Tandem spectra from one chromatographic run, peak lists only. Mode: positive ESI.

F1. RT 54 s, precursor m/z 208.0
(175.0, 100) (185.0, 34) (157.0, 30) (139.0, 17) (85.0, 12) (193.0, 11) (123.0, 9) (159.0, 8) (177.0, 7) (193.0, 7) (121.0, 6) (134.0, 6) (195.0, 5) (186.0, 5)

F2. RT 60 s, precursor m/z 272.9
(235.0, 100) (253.0, 33) (216.9, 11) (198.9, 7) (269.9, 4) (230.9, 4) (85.0, 4)

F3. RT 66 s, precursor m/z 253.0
(235.0, 100) (253.0, 32) (216.9, 18) (198.9, 13) (236.9, 9) (236.0, 7) (173.0, 3)

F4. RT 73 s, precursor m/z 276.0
(235.0, 100) (253.0, 30) (216.9, 12) (236.0, 11) (198.9, 11) (236.9, 7) (254.0, 3)

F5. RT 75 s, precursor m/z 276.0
(235.0, 100) (253.0, 32) (216.9, 13) (198.9, 9) (236.0, 9) (237.0, 6) (254.0, 4) (230.9, 3)

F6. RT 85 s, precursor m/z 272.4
(235.0, 100) (253.0, 32) (216.9, 16) (198.9, 8) (269.9, 7) (260.9, 4) (230.9, 4) (239.9, 3) (85.0, 3) (158.9, 3)

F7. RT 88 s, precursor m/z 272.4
(235.0, 100) (253.0, 38) (216.9, 16) (198.9, 11) (269.9, 6) (248.9, 5) (158.9, 5) (230.9, 5) (85.0, 4) (239.9, 4) (194.9, 3) (250.9, 3) (260.9, 3)

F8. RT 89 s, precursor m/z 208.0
(175.0, 100) (157.0, 37) (185.0, 28) (139.0, 23) (85.0, 14) (177.0, 8) (193.0, 7) (159.0, 7) (123.0, 7) (141.0, 6) (105.0, 4) (200.9, 4) (161.0, 4) (191.9, 4)

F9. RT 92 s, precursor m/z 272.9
(235.0, 100) (253.0, 25) (216.9, 15) (198.9, 7) (230.9, 6) (239.9, 3)

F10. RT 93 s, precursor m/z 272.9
(235.0, 100) (253.0, 28) (216.9, 17) (198.9, 8) (269.9, 6) (248.9, 4) (230.9, 3)

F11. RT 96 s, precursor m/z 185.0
(143.0, 100) (134.0, 51) (175.0, 42) (157.0, 16) (139.0, 13) (143.5, 13) (125.0, 11) (173.0, 10) (85.0, 9) (185.0, 8) (116.0, 7) (98.0, 6) (171.0, 5) (144.0, 5)

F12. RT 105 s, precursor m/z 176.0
(157.0, 100) (139.0, 58) (159.0, 57) (134.9, 41) (173.0, 41) (171.0, 38) (176.0, 37) (153.0, 29) (107.0, 26) (141.0, 22) (85.0, 18)

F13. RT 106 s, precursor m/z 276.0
(235.0, 100) (253.0, 33) (216.9, 14) (198.9, 9) (236.0, 8) (236.9, 8) (255.0, 3)

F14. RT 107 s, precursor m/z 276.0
(235.0, 100) (253.0, 35) (216.9, 17) (198.9, 10) (236.0, 8) (236.9, 8)

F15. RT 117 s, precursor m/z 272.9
(235.0, 100) (253.0, 23) (216.9, 14) (269.9, 7) (198.9, 5)

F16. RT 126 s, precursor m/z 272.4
(235.0, 100) (253.0, 40) (216.9, 14) (269.9, 7) (198.9, 7) (260.9, 4) (262.9, 4) (239.9, 3) (230.9, 3) (270.9, 3)

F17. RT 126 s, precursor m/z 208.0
(175.0, 100) (185.0, 35) (157.0, 31) (85.0, 16) (139.0, 14) (177.0, 13) (159.0, 9) (193.0, 8) (195.0, 6) (159.0, 5) (201.0, 4) (141.0, 4) (123.0, 4) (183.0, 4)

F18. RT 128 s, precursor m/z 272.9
(235.0, 100) (253.0, 28) (216.9, 13) (198.9, 9) (269.9, 5)

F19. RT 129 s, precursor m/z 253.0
(235.0, 100) (253.0, 35) (216.9, 17) (198.9, 12) (236.0, 11) (236.9, 8) (158.9, 5) (230.9, 5) (248.9, 4) (232.9, 4) (239.9, 4)

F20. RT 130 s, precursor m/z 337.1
(294.9, 100) (312.9, 62) (337.1, 31) (290.9, 25) (308.9, 22) (276.9, 19) (295.9, 14) (331.2, 14) (314.9, 12) (296.9, 11) (300.4, 10) (309.9, 9) (291.9, 9) (310.9, 8)

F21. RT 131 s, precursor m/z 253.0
(235.0, 100) (253.0, 35) (216.9, 13) (236.0, 8) (198.9, 8) (236.9, 7) (239.9, 5) (230.9, 3)

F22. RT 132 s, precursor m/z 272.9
(235.0, 100) (253.0, 35) (216.9, 16) (198.9, 12) (269.9, 6) (230.9, 4)

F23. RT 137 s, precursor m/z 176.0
(157.0, 100) (171.0, 39) (159.0, 37) (134.9, 29) (139.0, 24) (153.0, 23) (176.0, 18) (97.0, 17) (164.0, 16) (125.0, 15) (143.0, 14) (85.0, 13) (173.0, 13) (141.0, 12)

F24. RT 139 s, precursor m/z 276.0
(235.0, 100) (253.0, 30) (216.9, 14) (198.9, 11) (236.0, 10) (236.9, 6) (255.0, 3)

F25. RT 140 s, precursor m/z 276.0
(235.0, 100) (253.0, 32) (216.9, 16) (236.0, 9) (198.9, 8) (236.9, 8) (254.0, 4) (255.0, 3)

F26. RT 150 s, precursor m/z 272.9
(235.0, 100) (253.0, 34) (216.9, 12) (198.9, 8) (269.9, 4) (85.0, 3)

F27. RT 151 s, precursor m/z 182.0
(175.0, 100) (143.0, 64) (157.0, 34) (177.0, 30) (134.0, 23) (125.0, 19) (171.0, 18) (141.0, 16) (114.0, 14) (153.0, 13) (159.0, 13) (139.0, 10) (98.0, 10) (85.0, 9)

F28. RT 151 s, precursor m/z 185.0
(143.0, 100) (134.0, 79) (175.0, 73) (157.0, 27) (125.0, 17) (173.0, 14) (139.0, 12) (143.5, 11) (185.0, 11) (114.0, 10) (144.0, 9) (134.5, 8) (116.0, 7) (177.0, 6)

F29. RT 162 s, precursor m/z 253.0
(235.0, 100) (253.0, 35) (216.9, 15) (236.0, 9) (237.0, 8) (232.9, 6) (248.9, 6) (198.9, 6) (239.9, 5) (175.0, 4) (230.9, 3)

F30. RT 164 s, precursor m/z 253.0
(235.0, 100) (253.0, 35) (216.9, 14) (198.9, 11) (235.9, 9) (236.9, 8) (232.9, 7) (158.9, 4) (173.0, 4) (239.9, 4) (230.9, 4) (248.9, 4)

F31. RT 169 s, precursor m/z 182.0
(175.0, 100) (143.0, 58) (177.0, 46) (157.0, 28) (134.0, 18) (153.0, 16) (139.0, 14) (98.0, 13) (159.0, 13) (125.0, 13) (171.0, 12) (132.0, 12) (85.0, 9) (114.0, 8)

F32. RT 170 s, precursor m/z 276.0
(235.0, 100) (253.0, 35) (216.9, 16) (235.9, 11) (198.9, 10) (236.9, 8) (254.0, 3)

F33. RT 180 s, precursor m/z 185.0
(143.0, 100) (175.0, 75) (134.0, 50) (125.0, 19) (157.0, 18) (173.0, 17) (185.0, 15) (135.0, 10) (143.5, 9) (132.0, 9) (98.0, 8) (116.0, 8) (97.0, 8) (114.0, 7)

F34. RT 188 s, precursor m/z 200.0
(175.0, 100) (177.0, 92) (195.0, 29) (159.0, 28) (157.0, 23) (139.0, 17) (141.0, 15) (125.0, 14) (193.0, 9) (121.0, 8) (107.0, 7) (176.0, 6) (153.0, 6) (178.0, 4)

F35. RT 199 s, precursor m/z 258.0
(235.0, 100) (253.0, 56) (216.9, 18) (248.9, 15) (236.9, 12) (198.9, 12) (235.9, 12) (255.0, 10) (143.0, 8) (254.0, 7) (230.9, 7) (195.0, 6) (212.9, 5) (158.9, 4)

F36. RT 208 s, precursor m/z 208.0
(175.0, 100) (185.0, 53) (157.0, 45) (85.0, 21) (139.0, 20) (159.0, 12) (121.0, 9) (177.0, 8) (103.0, 7) (123.0, 6) (203.0, 6) (193.0, 6) (167.0, 5) (176.0, 5)

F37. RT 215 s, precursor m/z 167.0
(85.0, 100) (143.0, 26) (103.0, 18) (134.0, 15) (121.0, 7)

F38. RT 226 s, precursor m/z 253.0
(235.0, 100) (253.0, 57) (216.9, 19) (230.9, 15) (248.9, 13) (239.9, 12) (232.9, 11) (198.9, 9) (235.9, 9) (212.9, 8) (221.9, 7) (236.9, 7) (194.9, 7) (176.9, 7)

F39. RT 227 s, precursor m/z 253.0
(235.0, 100) (253.0, 38) (198.9, 15) (235.9, 15) (248.9, 15) (230.9, 12) (173.0, 11) (216.9, 11) (236.9, 11) (232.9, 10) (239.9, 10) (194.9, 8) (200.9, 8) (193.9, 7)

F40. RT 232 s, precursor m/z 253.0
(235.0, 100) (253.0, 39) (232.9, 20) (216.9, 19) (158.9, 13) (248.9, 13) (198.9, 11) (239.9, 10) (230.9, 10) (236.0, 10) (85.0, 8) (176.9, 8) (164.0, 8) (212.9, 7)

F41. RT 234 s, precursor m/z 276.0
(235.0, 100) (253.0, 31) (216.9, 13) (236.0, 9) (198.9, 8) (236.9, 6)

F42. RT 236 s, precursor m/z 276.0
(235.0, 100) (253.0, 28) (216.9, 14) (236.0, 11) (198.9, 7) (236.9, 5) (255.0, 4) (254.0, 3)

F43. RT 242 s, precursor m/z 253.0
(235.0, 100) (253.0, 40) (232.9, 16) (198.9, 15) (216.9, 13) (230.9, 12) (248.9, 10) (239.9, 9) (194.9, 9) (237.0, 8) (236.0, 8) (223.9, 7) (233.9, 6) (176.9, 6)

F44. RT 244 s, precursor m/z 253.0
(235.0, 100) (253.0, 54) (232.9, 20) (248.9, 14) (216.9, 13) (239.9, 12) (212.9, 11) (230.9, 10) (198.9, 10) (235.9, 9) (212.9, 8) (176.9, 7) (233.9, 7) (221.9, 7)

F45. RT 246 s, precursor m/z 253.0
(235.0, 100) (253.0, 42) (230.9, 22) (248.9, 15) (232.9, 14) (239.9, 14) (158.9, 14) (198.9, 12) (235.9, 11) (236.9, 10) (216.9, 10) (176.9, 8) (194.9, 7) (212.9, 6)

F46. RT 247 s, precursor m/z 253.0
(235.0, 100) (253.0, 39) (232.9, 25) (239.9, 19) (248.9, 17) (216.9, 12) (230.9, 12) (233.4, 11) (234.9, 11) (201.9, 9) (176.9, 9) (237.0, 8) (158.9, 8) (194.9, 6)

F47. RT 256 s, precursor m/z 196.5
(175.0, 100) (157.0, 24) (139.0, 24) (135.0, 11) (193.0, 10) (177.0, 9) (121.0, 9) (107.0, 7) (125.0, 6) (176.0, 5) (171.0, 4) (107.0, 3) (164.0, 3)

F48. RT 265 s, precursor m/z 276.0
(235.0, 100) (253.0, 31) (216.9, 14) (198.9, 10) (236.0, 9) (237.0, 5) (255.0, 4) (254.0, 4)

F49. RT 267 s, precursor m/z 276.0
(235.0, 100) (253.0, 32) (216.9, 15) (236.0, 10) (198.9, 9) (237.0, 8) (254.0, 5)

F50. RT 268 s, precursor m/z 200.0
(177.0, 100) (175.0, 92) (159.0, 33) (195.0, 30) (157.0, 26) (107.0, 18) (141.0, 14) (139.0, 13) (125.0, 13) (193.0, 10) (193.9, 7) (179.0, 6) (176.0, 6) (97.0, 5)

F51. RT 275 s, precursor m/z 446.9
(262.9, 100) (428.9, 61) (446.9, 40) (263.4, 39) (368.9, 37) (359.9, 22) (232.9, 18) (350.9, 17) (430.9, 17) (394.8, 16)

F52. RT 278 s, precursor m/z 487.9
(446.9, 100) (428.9, 98) (368.9, 65) (410.8, 40) (429.8, 28) (430.8, 26) (464.9, 24) (447.9, 20) (386.9, 20) (350.9, 17) (369.9, 13) (448.9, 11) (332.9, 9) (314.8, 9)

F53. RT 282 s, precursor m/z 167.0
(85.0, 100) (103.0, 18) (143.0, 12) (134.0, 10) (121.0, 7)

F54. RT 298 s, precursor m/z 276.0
(235.0, 100) (253.0, 34) (216.9, 15) (236.9, 10) (236.0, 9) (198.9, 7) (254.0, 6) (230.9, 5)

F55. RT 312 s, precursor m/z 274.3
(274.3, 100) (235.0, 96) (253.0, 33) (216.9, 16) (256.3, 12) (198.9, 7) (106.1, 7) (88.1, 6) (230.2, 6) (235.9, 5) (254.0, 5) (193.9, 4) (189.0, 4) (102.1, 4)

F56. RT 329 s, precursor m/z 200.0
(177.0, 100) (175.0, 76) (157.0, 41) (195.0, 38) (159.0, 34) (141.0, 20) (193.0, 16) (107.0, 9) (171.0, 9) (121.0, 8) (139.0, 7) (191.9, 7) (176.0, 6) (85.0, 6)

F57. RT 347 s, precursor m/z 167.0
(85.0, 100) (103.0, 18) (143.0, 12) (134.0, 9) (121.0, 6) (139.0, 4)

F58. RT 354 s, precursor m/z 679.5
(679.5, 100) (489.3, 4)

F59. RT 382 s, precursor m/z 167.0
(85.0, 100) (103.0, 25) (143.0, 12) (134.0, 9) (121.0, 9) (86.0, 3)

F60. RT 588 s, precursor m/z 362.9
(91.0, 100) (159.0, 69) (227.0, 22) (300.9, 9) (184.9, 4)

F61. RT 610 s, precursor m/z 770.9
(227.0, 100) (362.9, 27) (430.9, 14) (159.0, 14) (294.9, 10) (228.0, 7) (195.0, 4)

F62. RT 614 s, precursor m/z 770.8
(227.0, 100) (159.0, 25) (362.9, 22) (294.9, 12) (430.9, 12) (266.0, 6) (91.0, 5) (228.0, 4) (430.8, 4) (498.9, 4)

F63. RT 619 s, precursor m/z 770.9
(227.0, 100) (362.9, 30) (159.0, 22) (430.9, 13) (266.0, 8) (294.9, 7) (91.0, 5) (228.0, 5) (195.0, 5)

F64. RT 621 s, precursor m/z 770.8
(227.0, 100) (159.0, 16) (362.9, 14) (430.9, 11) (294.9, 10) (91.0, 6) (266.0, 3)

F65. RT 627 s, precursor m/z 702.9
(227.0, 100) (159.0, 28) (362.9, 18) (91.0, 9) (430.9, 6) (294.9, 5) (266.0, 3) (228.0, 3)

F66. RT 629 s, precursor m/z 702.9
(227.0, 100) (159.0, 22) (362.9, 12) (91.0, 7) (294.9, 7) (430.9, 5) (228.0, 4)

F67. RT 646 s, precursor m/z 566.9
(227.0, 100) (159.0, 67) (91.0, 23) (294.9, 4) (362.9, 4)

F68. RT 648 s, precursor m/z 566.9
(227.0, 100) (159.0, 72) (91.0, 23) (228.0, 5) (362.9, 4) (130.0, 4)

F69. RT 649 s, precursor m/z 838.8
(227.0, 100) (362.9, 45) (430.9, 31) (159.0, 16) (294.9, 12) (91.0, 9) (498.9, 6) (266.0, 5) (228.0, 4) (363.9, 3)

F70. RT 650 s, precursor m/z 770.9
(227.0, 100) (362.9, 22) (159.0, 14) (430.9, 11) (294.9, 8) (91.0, 5) (266.0, 5)

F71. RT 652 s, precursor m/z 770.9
(227.0, 100) (362.9, 20) (159.0, 14) (430.9, 13) (294.9, 7) (91.0, 5) (266.0, 4)

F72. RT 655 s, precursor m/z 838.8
(227.0, 100) (362.9, 41) (430.9, 28) (294.9, 14) (498.9, 9) (159.0, 8) (566.9, 6) (266.0, 5)

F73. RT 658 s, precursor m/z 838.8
(227.0, 100) (362.9, 50) (430.9, 31) (159.0, 12) (294.9, 8) (266.0, 8) (498.9, 6) (566.9, 4) (91.0, 3) (228.0, 3)

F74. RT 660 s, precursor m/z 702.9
(227.0, 100) (159.0, 26) (362.9, 17) (91.0, 7) (294.9, 6) (430.9, 5) (228.0, 5) (266.0, 3)

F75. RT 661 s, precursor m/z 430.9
(159.0, 100) (91.0, 66) (227.0, 60) (160.0, 3) (429.3, 3)

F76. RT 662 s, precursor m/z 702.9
(227.0, 100) (159.0, 20) (362.9, 15) (91.0, 6) (294.9, 6) (430.9, 5) (228.0, 5)

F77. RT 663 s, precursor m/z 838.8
(227.0, 100) (362.9, 36) (430.9, 31) (159.0, 21) (294.9, 11) (498.9, 8) (266.0, 5) (431.9, 4) (91.0, 4) (566.9, 4) (228.0, 4)

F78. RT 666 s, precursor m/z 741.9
(266.0, 100) (226.9, 89) (159.0, 20) (401.9, 17) (130.0, 15) (362.9, 14) (198.0, 13) (91.0, 12) (352.8, 11) (267.0, 9) (469.9, 7) (201.0, 6)

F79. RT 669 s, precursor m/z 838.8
(227.0, 100) (362.9, 43) (430.9, 34) (294.9, 15) (159.0, 14) (498.9, 7) (266.0, 6) (228.0, 5) (566.9, 5) (91.0, 4)

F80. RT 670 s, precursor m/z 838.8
(227.0, 100) (362.9, 43) (430.9, 31) (159.0, 11) (294.9, 10) (266.0, 9) (498.9, 8) (228.0, 6) (91.0, 5) (566.9, 4)

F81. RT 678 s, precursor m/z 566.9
(227.0, 100) (159.0, 66) (91.0, 25) (362.9, 4) (228.0, 3)

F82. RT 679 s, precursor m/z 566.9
(227.0, 100) (159.0, 54) (91.0, 21) (362.9, 3) (228.0, 3)

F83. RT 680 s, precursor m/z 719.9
(227.0, 100) (159.0, 37) (243.9, 31) (242.9, 20) (91.0, 14) (266.0, 14) (362.9, 13) (398.9, 12) (447.9, 10) (311.9, 9) (379.9, 8) (330.9, 8) (216.9, 7) (308.9, 7)

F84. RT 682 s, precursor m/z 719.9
(227.0, 100) (159.0, 41) (243.9, 36) (362.9, 13) (242.9, 13) (379.9, 12) (311.9, 7) (447.9, 7) (466.9, 7) (130.0, 7) (228.0, 7) (91.0, 6) (107.0, 6) (330.9, 6)

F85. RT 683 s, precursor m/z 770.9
(227.0, 100) (362.9, 31) (159.0, 17) (430.9, 16) (91.0, 6) (294.9, 6) (266.0, 5) (228.0, 5)

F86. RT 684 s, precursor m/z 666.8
(227.0, 100) (283.3, 73) (311.3, 72) (159.0, 43) (312.3, 13) (284.3, 13) (91.0, 10) (362.9, 8) (266.0, 7) (430.9, 6) (130.0, 5) (243.9, 4) (551.3, 4) (552.3, 4)

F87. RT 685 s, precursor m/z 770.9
(227.0, 100) (362.9, 22) (159.0, 16) (430.9, 13) (294.9, 8) (266.0, 5) (91.0, 4) (228.0, 3)

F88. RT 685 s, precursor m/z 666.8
(227.0, 100) (311.3, 56) (283.3, 54) (159.0, 29) (91.0, 18) (312.3, 15) (362.9, 9) (284.3, 8) (130.0, 8) (266.0, 7) (430.9, 6) (216.9, 4) (228.0, 4)

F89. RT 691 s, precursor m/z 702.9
(227.0, 100) (159.0, 22) (362.9, 16) (91.0, 6) (430.9, 6) (294.9, 4) (228.0, 4)

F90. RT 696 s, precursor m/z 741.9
(266.0, 100) (227.0, 94) (130.0, 17) (159.0, 15) (198.0, 13) (401.9, 10) (362.9, 9) (91.0, 8) (469.9, 7) (294.9, 6) (430.9, 5) (265.9, 4) (305.0, 4) (334.0, 4)

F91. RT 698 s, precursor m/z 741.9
(266.0, 100) (227.0, 81) (159.0, 28) (130.0, 20) (362.9, 12) (401.9, 10) (198.0, 8) (267.0, 7) (469.9, 6) (352.8, 6) (91.0, 6) (430.9, 6) (294.9, 5) (333.9, 5)

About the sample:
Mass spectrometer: impact
Sample: blank or medium control
Run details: method: C18 RP-UHPLC positive maXis Impact
Accession: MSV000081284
